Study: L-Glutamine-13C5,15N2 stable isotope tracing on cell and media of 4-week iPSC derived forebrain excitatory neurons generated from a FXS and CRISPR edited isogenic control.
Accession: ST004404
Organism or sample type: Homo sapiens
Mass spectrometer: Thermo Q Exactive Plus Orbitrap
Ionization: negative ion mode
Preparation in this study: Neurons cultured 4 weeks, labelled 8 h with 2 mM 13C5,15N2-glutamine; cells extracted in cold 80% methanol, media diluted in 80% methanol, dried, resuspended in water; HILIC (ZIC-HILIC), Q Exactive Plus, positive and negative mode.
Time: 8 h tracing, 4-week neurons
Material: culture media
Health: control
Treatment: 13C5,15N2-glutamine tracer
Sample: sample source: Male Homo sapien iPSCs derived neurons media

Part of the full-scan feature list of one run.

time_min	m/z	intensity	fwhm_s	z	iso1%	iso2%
7.67	122.063	5.6e5	11	-	-	-
7.67	87.007	5.0e5	19	-	-	-
7.67	271.103	4.9e5	9	1	9	-
7.68	302.128	2.0e5	11	-	-	-
7.68	375.154	1.4e5	11	1	12	-
7.72	224.065	1.1e5	10	-	-	-
7.75	152.043	1.1e5	14	-	-	-
7.75	211.083	8.3e4	16	-	-	-
7.77	169.097	2.8e5	20	-	-	-
7.77	212.065	1.3e5	14	-	-	-
7.77	473.240	1.0e5	14	-	-	-
7.77	463.094	1.8e5	18	-	-	-
7.79	283.114	7.5e5	10	1	8	-
7.79	145.061	5.7e5	4	-	-	-
7.79	242.052	2.4e5	16	-	-	-
7.79	282.034	2.2e5	16	-	-	-
7.79	349.162	1.5e5	13	1	20	-
7.79	282.066	1.4e5	17	-	-	-
7.79	401.076	1.1e5	17	-	-	-
7.79	192.988	1.1e5	19	-	-	-
7.79	324.058	9.1e4	10	-	-	-
7.79	141.018	8.2e4	36	-	-	-
7.79	341.150	8.1e4	10	-	-	-
7.79	238.128	7.7e4	33	-	-	-
7.79	185.118	7.6e4	36	-	-	-
7.80	387.165	7.5e5	11	-	-	-
7.82	160.081	5.1e5	20	1	14	-
7.82	359.120	3.3e5	21	1	17	-
7.82	136.050	2.4e5	7	-	-	-
7.82	226.048	1.8e5	16	-	-	-
7.82	417.188	9.2e4	28	1	36	-
7.82	148.063	8.7e4	7	-	-	-
7.84	121.040	5.4e5	23	-	-	-
7.84	242.080	5.2e5	17	-	-	-
7.84	119.034	5.1e5	43	-	-	-
7.84	120.056	4.4e5	13	-	-	-
7.84	121.051	4.4e5	13	-	-	-
7.84	157.051	4.1e5	9	-	-	-
7.84	130.040	4.0e5	10	-	-	-
7.84	361.008	3.4e5	28	-	-	-
7.84	186.078	2.7e5	11	-	-	-
7.84	175.061	2.6e5	11	-	-	-
7.84	83.012	2.4e5	43	-	-	-
7.84	189.077	2.3e5	9	-	-	-
7.84	144.056	2.1e5	7	-	-	-
7.84	137.035	1.9e5	11	-	-	-
7.84	162.066	1.8e5	14	-	-	-
7.84	191.056	1.7e5	24	-	-	-
7.84	198.078	1.6e5	10	-	-	-
7.84	95.013	1.5e5	29	-	-	-
7.84	173.045	1.5e5	36	-	-	-
7.84	146.035	1.4e5	9	-	-	-
7.84	133.040	1.4e5	7	-	-	-
7.84	72.992	1.4e5	30	-	-	-
7.84	92.046	1.3e5	11	-	-	-
7.84	214.073	1.2e5	9	-	-	-
7.84	116.024	1.2e5	9	-	-	-
7.84	385.116	1.0e5	20	-	-	-
7.84	216.089	1.0e5	9	-	-	-
7.84	205.052	1.0e5	24	-	-	-
7.84	123.019	9.9e4	9	-	-	-
7.84	388.170	9.6e4	10	-	-	-
7.84	334.126	8.1e4	7	-	-	-
7.84	236.105	7.9e4	29	-	-	-
7.84	205.072	7.6e4	27	-	-	-
7.84	177.040	7.3e4	26	-	-	-
7.84	793.172	7.2e4	10	-	-	-
7.84	237.124	5.3e5	51	-	-	-
7.84	546.173	2.9e5	20	-	-	-
7.84	302.101	1.2e5	17	-	-	-
7.86	85.028	6.4e5	23	-	-	-
7.86	197.021	6.0e5	19	-	-	-
7.86	171.067	4.8e5	9	-	-	-
7.86	122.035	4.2e5	10	-	-	-
7.86	78.958	2.5e5	13	-	-	-
7.86	89.036	2.3e5	14	-	-	-
7.86	328.117	2.1e5	17	-	-	-
7.86	177.077	2.1e5	7	-	-	-
7.86	172.062	2.0e5	9	-	-	-
7.86	187.062	2.0e5	9	-	-	-
7.86	160.051	1.9e5	7	-	-	-
7.86	173.082	1.8e5	10	-	-	-
7.86	135.055	1.4e5	11	-	-	-
7.86	149.045	1.3e5	33	-	-	-
7.86	93.008	1.3e5	7	-	-	-
7.86	164.046	1.2e5	7	-	-	-
7.86	360.011	1.2e5	20	-	-	-
7.86	158.045	1.1e5	17	-	-	-
7.86	239.140	1.1e5	52	-	-	-
7.86	164.082	1.1e5	9	-	-	-
7.86	225.089	1.1e5	5	-	-	-
7.86	119.060	1.1e5	10	-	-	-
7.86	316.117	1.0e5	12	-	-	-
7.86	108.055	1.0e5	34	-	-	-
7.86	174.067	1.0e5	10	-	-	-
7.86	90.970	1.0e5	33	-	-	-
7.86	436.159	9.3e4	15	-	-	-
7.86	153.077	9.1e4	7	-	-	-
7.86	152.995	8.6e4	20	-	-	-
7.86	204.088	8.4e4	10	-	-	-
7.86	151.050	8.1e4	54	-	-	-
7.86	228.089	7.8e4	10	-	-	-
7.86	242.104	7.6e4	4	-	-	-
7.86	241.084	7.5e4	6	-	-	-
7.86	200.057	7.5e4	16	-	-	-
7.86	181.026	7.2e4	10	-	-	-
7.87	305.124	7.7e5	7	-	-	-
7.89	121.028	6.8e5	60	-	-	-
7.89	87.007	6.2e5	28	-	-	-
7.89	143.034	5.9e5	33	-	-	-
7.89	165.018	5.4e5	20	-	-	-
7.89	125.023	3.2e5	34	-	-	-
7.89	174.016	1.4e5	17	-	-	-
7.89	103.998	1.3e5	40	-	-	-
7.89	321.121	1.0e5	16	-	-	-
7.91	75.007	5.4e5	106	-	-	-
7.91	325.126	4.7e5	11	1	19	13
7.91	95.979	3.7e5	120	-	-	-
7.91	148.065	3.5e5	7	-	-	-
7.91	127.050	3.5e5	17	-	-	-
7.91	152.063	2.9e5	11	-	-	-
7.91	445.083	2.5e5	20	-	-	-
7.91	132.045	2.4e5	16	-	-	-
7.91	383.100	2.4e5	14	-	-	-
7.91	152.091	1.8e5	13	-	-	-
7.91	320.124	1.8e5	13	-	-	-
7.91	176.056	1.6e5	23	-	-	-
7.91	410.114	1.4e5	11	-	-	-
7.91	330.142	1.2e5	8	-	-	-
7.91	152.088	1.2e5	10	-	-	-
7.91	135.011	9.3e4	33	-	-	-
7.92	331.141	2.8e5	13	-	-	-
7.92	326.139	1.2e5	14	-	-	-
7.92	554.159	1.1e5	12	-	-	-
7.93	149.068	6.9e5	14	-	-	-
7.93	154.076	6.3e5	16	-	-	-
7.93	148.071	5.6e5	16	-	-	-
7.93	107.078	4.6e5	14	-	-	-
7.93	150.065	2.9e5	23	-	-	-
7.93	89.055	1.8e5	14	-	-	-
7.93	148.058	1.7e5	17	-	-	-
7.93	149.062	1.6e5	13	-	-	-
7.93	331.132	1.5e5	13	-	-	-
7.93	367.081	1.0e5	9	-	-	-
7.93	190.056	1.0e5	20	-	-	-
7.93	194.082	8.9e4	11	-	-	-
7.93	234.076	8.2e4	13	-	-	-
7.93	72.016	7.2e4	6	-	-	-
7.94	326.038	2.3e5	20	-	-	-
7.94	555.155	2.2e5	10	1	24	-
7.94	340.122	2.0e5	10	1	5	-
7.94	502.176	1.2e5	9	-	-	-
7.96	174.054	5.4e5	26	-	-	-
7.96	91.029	3.9e5	7	-	-	-
7.96	116.050	3.4e5	14	-	-	-
7.96	133.064	3.0e5	21	-	-	-
7.96	128.047	2.5e5	11	-	-	-
7.96	326.122	2.5e5	13	-	-	-
7.96	136.050	2.4e5	13	-	-	-
7.96	314.126	2.0e5	9	-	-	-
7.96	87.039	2.0e5	23	-	-	-
7.96	299.070	1.8e5	9	-	-	-
7.96	150.071	1.7e5	11	-	-	-
7.96	265.148	1.6e5	34	-	-	-
7.96	281.027	1.2e5	13	-	-	-
7.96	374.092	1.2e5	11	-	-	-
7.96	108.019	1.1e5	7	-	-	-
7.96	246.076	1.1e5	16	-	-	-
7.96	472.179	8.6e4	20	-	-	-
7.96	105.063	8.5e4	10	-	-	-
7.96	363.075	8.0e4	11	-	-	-
7.96	231.098	1.6e5	10	-	-	-
7.96	392.104	1.3e5	12	-	-	-
7.96	502.197	1.1e5	14	-	-	-
7.96	480.203	8.3e4	13	1	19	-
7.96	349.095	7.7e4	13	-	-	-
7.98	288.076	5.3e5	13	-	-	-
7.98	132.042	4.1e5	11	-	-	-
7.98	74.023	3.7e5	9	-	-	-
7.98	99.044	3.5e5	34	-	-	-
7.98	133.045	2.1e5	26	-	-	-
7.98	125.003	2.0e5	11	-	-	-
7.98	133.058	1.9e5	11	-	-	-
7.98	97.028	1.6e5	27	-	-	-
7.98	305.153	1.5e5	17	-	-	-
7.98	381.085	1.0e5	7	-	-	-
7.98	343.109	9.7e4	11	-	-	-
7.98	218.067	8.1e4	13	-	-	-
7.98	149.074	7.5e4	6	-	-	-
7.98	363.161	7.2e4	21	-	-	-
8.01	152.067	5.2e5	6	-	-	-
8.01	193.035	3.8e5	14	-	-	-
8.01	283.075	2.0e5	13	-	-	-
8.01	133.039	1.8e5	11	-	-	-
8.01	136.055	1.1e5	9	-	-	-
8.01	464.179	8.8e4	13	1	10	-
8.01	126.055	7.7e4	126	-	-	-
8.03	113.034	1.9e5	24	-	-	-
8.03	79.956	1.2e5	11	-	-	-
8.03	213.186	1.1e5	118	-	-	-
8.03	191.060	1.1e5	18	-	-	-
8.03	488.178	8.5e4	13	-	-	-
8.03	103.034	7.3e4	31	-	-	-
8.05	190.063	3.2e5	30	-	-	-
8.05	529.159	3.1e5	11	1	23	-
8.05	450.129	1.9e5	10	1	17	-
8.05	105.065	1.4e5	6	-	-	-
8.05	487.179	1.3e5	12	-	-	-
8.05	146.071	9.5e4	7	-	-	-
8.05	158.126	8.6e4	28	-	-	-
8.05	176.059	8.5e4	14	-	-	-
8.06	493.192	1.1e5	12	-	-	-
8.08	377.086	7.1e5	4	1	18	34
8.08	193.073	6.1e5	31	-	-	-
8.08	189.053	4.3e5	31	-	-	-
8.08	191.066	3.4e5	31	-	-	-
8.08	404.105	3.3e5	11	-	-	-
8.08	663.106	3.0e5	30	-	-	-
8.08	144.066	3.0e5	34	-	-	-
8.08	237.091	2.1e5	33	-	-	-
8.08	117.055	9.3e4	87	-	-	-
8.08	528.162	7.8e4	13	-	-	-
8.10	130.050	6.6e5	7	-	-	-
8.10	121.040	5.4e5	6	-	-	-
8.10	149.049	4.1e5	7	-	-	-
8.10	131.036	2.1e5	6	-	-	-
8.10	114.018	2.0e5	14	-	-	-
8.11	562.218	1.4e5	11	1	24	-
8.12	194.070	2.3e5	31	-	-	-
8.12	170.045	1.8e5	34	-	-	-
8.12	192.063	1.3e5	23	-	-	-
8.15	152.079	2.8e5	20	-	-	-
8.15	148.064	1.4e5	7	-	-	-
8.15	664.108	7.3e4	31	-	-	-
8.17	493.178	1.6e5	10	-	-	-
8.17	491.172	1.4e5	10	1	39	-
8.17	257.078	8.0e4	20	-	-	-
8.18	488.162	3.7e5	12	1	45	25
8.20	129.031	4.3e5	13	-	-	-
8.20	174.030	2.1e5	21	-	-	-
8.20	321.108	1.6e5	12	-	-	-
8.20	556.165	1.3e5	9	1	22	-
8.20	74.992	9.0e4	6	-	-	-
8.20	174.029	8.6e4	10	-	-	-
8.22	131.035	5.7e5	7	-	-	-
8.22	118.040	5.3e5	7	-	-	-
8.22	157.051	5.1e5	7	-	-	-
8.22	122.035	5.0e5	9	-	-	-
8.22	121.051	4.7e5	9	-	-	-
8.22	171.067	4.4e5	9	-	-	-
8.22	78.958	4.2e5	9	-	-	-
8.22	159.067	4.0e5	7	-	-	-
8.22	186.078	4.0e5	7	-	-	-
8.22	90.008	3.1e5	7	-	-	-
8.22	175.062	2.8e5	9	-	-	-
8.22	108.019	2.4e5	6	-	-	-
8.22	144.056	2.4e5	7	-	-	-
8.22	189.077	2.3e5	9	-	-	-
8.22	173.046	2.2e5	6	-	-	-
8.22	198.078	2.2e5	7	-	-	-
8.22	146.035	1.7e5	7	-	-	-
8.22	146.071	1.7e5	7	-	-	-
8.22	160.051	1.6e5	7	-	-	-
8.22	177.077	1.6e5	7	-	-	-
8.22	119.024	1.5e5	6	-	-	-
8.22	190.073	1.5e5	7	-	-	-
8.22	213.089	1.4e5	7	-	-	-
8.22	123.019	1.2e5	6	-	-	-
8.22	152.046	1.2e5	6	-	-	-
8.22	96.055	1.1e5	9	-	-	-
8.22	164.046	1.1e5	7	-	-	-
8.22	225.089	1.0e5	3	-	-	-
8.22	228.089	1.0e5	3	-	-	-
8.22	243.100	9.2e4	4	-	-	-
8.22	212.094	8.7e4	7	-	-	-
8.22	120.019	8.6e4	7	-	-	-
8.22	204.089	8.3e4	7	-	-	-
8.22	255.100	8.2e4	4	-	-	-
8.22	174.066	8.0e4	6	-	-	-
8.24	106.068	5.0e5	14	-	-	-
8.24	136.050	4.2e5	7	-	-	-
8.24	335.139	1.3e5	10	-	-	-
8.24	119.060	8.0e4	7	-	-	-
8.27	129.031	5.9e5	4	-	-	-
8.27	104.034	5.2e5	7	-	-	-
8.27	129.038	4.9e5	17	-	-	-
8.27	150.058	2.5e5	14	-	-	-
8.27	516.157	1.6e5	10	1	31	-
8.27	152.001	1.6e5	33	-	-	-
8.27	138.030	8.1e4	9	-	-	-
8.29	174.031	4.4e5	24	-	-	-
8.29	328.059	2.7e5	30	1	21	-
8.29	163.051	1.5e5	17	-	-	-
8.31	106.068	6.6e5	4	-	-	-
8.31	231.062	2.2e5	27	1	15	-
8.31	315.081	9.8e4	13	-	-	-
8.31	152.534	9.3e4	23	-	-	-
8.34	103.052	5.2e5	13	-	-	-
8.34	130.041	5.2e5	13	-	-	-
8.34	136.042	2.6e5	6	-	-	-
8.34	261.073	2.4e5	24	-	-	-
8.34	320.098	8.7e4	20	-	-	-
8.34	115.022	7.6e4	11	-	-	-
8.36	92.024	7.1e5	9	-	-	-
8.36	131.035	7.1e5	9	-	-	-
8.36	122.035	6.5e5	9	-	-	-
8.36	136.051	6.1e5	6	-	-	-
8.36	108.019	4.5e5	4	-	-	-
8.36	107.024	3.7e5	9	-	-	-
8.36	95.024	3.7e5	9	-	-	-
8.36	90.008	3.6e5	9	-	-	-
8.36	150.058	3.5e5	10	-	-	-
8.36	110.035	3.3e5	9	-	-	-
8.36	125.035	3.0e5	11	-	-	-
8.36	93.008	2.8e5	6	-	-	-
8.36	138.066	2.4e5	7	-	-	-
8.36	177.077	2.2e5	6	-	-	-
8.36	146.035	2.0e5	9	-	-	-
8.36	168.027	1.7e5	23	-	-	-
8.36	152.046	1.6e5	6	-	-	-
8.36	184.062	1.6e5	9	-	-	-
8.36	153.066	1.3e5	27	-	-	-
8.36	123.019	1.2e5	6	-	-	-
8.36	135.029	9.2e4	10	-	-	-
8.36	98.035	8.4e4	17	-	-	-
8.36	333.076	7.8e4	24	-	-	-
8.36	237.090	7.8e4	9	-	-	-
8.36	255.100	7.1e4	4	-	-	-
8.39	112.039	6.2e5	16	-	-	-
8.39	104.062	3.3e5	26	-	-	-
8.39	313.088	1.2e5	22	-	-	-
8.41	136.043	5.2e5	4	-	-	-
8.41	118.040	5.2e5	9	-	-	-
8.41	157.051	5.2e5	7	-	-	-
8.41	310.084	4.7e5	27	-	-	-
8.41	171.067	4.0e5	9	-	-	-
8.41	107.065	3.6e5	27	-	-	-
8.41	80.964	3.5e5	10	-	-	-
8.41	147.067	3.0e5	7	-	-	-
8.41	186.078	3.0e5	7	-	-	-
8.41	96.976	3.0e5	63	-	-	-
8.41	198.078	1.9e5	9	-	-	-
8.41	225.089	1.0e5	4	-	-	-
8.41	119.060	8.2e4	10	-	-	-
8.41	223.073	8.1e4	6	-	-	-
8.41	169.024	7.2e4	23	-	-	-
8.43	308.084	6.8e5	27	-	-	-
8.43	308.077	2.3e5	21	-	-	-
8.43	272.089	2.2e5	23	-	-	-
8.43	158.081	7.6e4	79	-	-	-
8.46	310.091	1.2e5	25	-	-	-
8.46	77.968	7.7e4	17	-	-	-
8.48	131.053	5.3e5	14	-	-	-
8.48	115.075	5.1e5	36	-	-	-
8.48	174.015	1.5e5	13	-	-	-
8.48	174.061	1.4e5	6	-	-	-
8.48	72.008	8.9e4	43	-	-	-
8.48	140.071	8.7e4	11	-	-	-
8.50	134.036	7.6e5	13	-	-	-
8.50	112.039	7.4e5	7	-	-	-
8.50	174.113	2.6e5	16	-	-	-
8.50	89.042	2.4e5	11	-	-	-
8.50	105.059	1.3e5	23	-	-	-
8.50	90.046	1.3e5	14	-	-	-
8.50	164.115	8.7e4	64	-	-	-
8.53	105.065	4.6e5	24	-	-	-
8.53	80.964	4.2e5	6	-	-	-
8.53	75.027	1.8e5	10	-	-	-
8.53	75.020	1.6e5	16	-	-	-
8.53	138.019	9.3e4	18	-	-	-
8.53	185.118	9.1e4	85	-	-	-
8.55	178.047	6.7e5	23	-	-	-
8.55	103.058	6.1e5	24	-	-	-
8.55	135.033	3.6e5	9	-	-	-
8.55	95.960	3.2e5	11	-	-	-
8.55	133.060	3.1e5	21	-	-	-
8.55	129.091	3.0e5	274	-	-	-
8.55	131.038	1.9e5	7	-	-	-
8.55	397.115	1.4e5	14	1	20	-
8.55	105.031	1.2e5	16	-	-	-
8.58	135.039	3.8e5	13	-	-	-
8.58	106.062	2.1e5	26	-	-	-
8.58	154.086	9.7e4	130	-	-	-
8.58	329.112	9.0e4	19	-	-	-
8.58	137.103	8.4e4	30	-	-	-
8.58	110.984	8.1e4	7	-	-	-
8.58	118.032	8.0e4	23	-	-	-
8.58	185.111	7.9e4	6	-	-	-
8.58	96.992	7.9e4	21	-	-	-
8.60	174.046	6.6e5	21	-	-	-
8.60	91.029	3.3e5	7	-	-	-
8.60	183.061	2.9e5	23	-	-	-
8.60	174.019	1.2e5	13	-	-	-
8.60	151.039	8.4e4	39	-	-	-
8.60	146.052	7.6e4	7	-	-	-
8.60	156.066	7.3e4	66	-	-	-
8.62	168.042	4.9e5	23	-	-	-
8.62	95.960	4.8e5	7	-	-	-
8.62	228.064	3.5e5	17	-	-	-
8.62	180.060	2.9e5	24	-	-	-
